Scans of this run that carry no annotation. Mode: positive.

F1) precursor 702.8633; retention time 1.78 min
Peak m/z = 226.9511,362.9256,158.9638,90.9769,294.9390,430.9121
I(rel) = 1.00,0.19,0.14,0.06,0.06,0.05

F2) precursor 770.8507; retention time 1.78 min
Peak m/z = 226.9510,362.9256,430.9116,158.9643,90.9769,294.9392
I(rel) = 1.00,0.25,0.13,0.12,0.07,0.05

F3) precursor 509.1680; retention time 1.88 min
Peak m/z = 509.1625,347.1076,335.0306,250.0689,423.3661,419.1353,259.0736,334.9956,321.1145,491.1544,82.9061,85.0287,55.0323
I(rel) = 1.00,0.11,0.10,0.07,0.05,0.05,0.05,0.05,0.04,0.04,0.04,0.04,0.03

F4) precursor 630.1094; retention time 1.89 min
Peak m/z = 394.0551,438.0443,364.0085,348.0507,306.0036,253.9876,335.0311,361.9933,334.9963,318.0031,263.9922,159.8833,332.0223,618.7513,396.0013
I(rel) = 1.00,0.63,0.62,0.49,0.24,0.17,0.14,0.14,0.10,0.10,0.09,0.08,0.07,0.07,0.06

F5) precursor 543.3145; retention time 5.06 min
Peak m/z = 543.3132,371.2033,195.0989,513.3039,281.1505
I(rel) = 1.00,0.15,0.11,0.01,0.01

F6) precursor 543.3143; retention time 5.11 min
Peak m/z = 543.3130,371.2034,195.0990
I(rel) = 1.00,0.34,0.11

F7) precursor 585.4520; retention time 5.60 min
Peak m/z = 585.4456,567.4402,95.0859,135.1167,81.0704,133.1009,335.0088,335.2575,493.4016,107.0859,147.1172,159.1159,121.1011,109.1013,334.9730,307.2253,161.1318,313.2507,171.1173,79.0547
I(rel) = 1.00,0.18,0.17,0.15,0.14,0.12,0.12,0.11,0.10,0.09,0.09,0.09,0.08,0.08,0.08,0.07,0.07,0.06,0.06,0.06

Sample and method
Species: Larix laricina
Acquired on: Orbitrap Fusion
Setting: botanical garden, adult live plants
Material: leaf
Study: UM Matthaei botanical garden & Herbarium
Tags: Plant peptides
Repository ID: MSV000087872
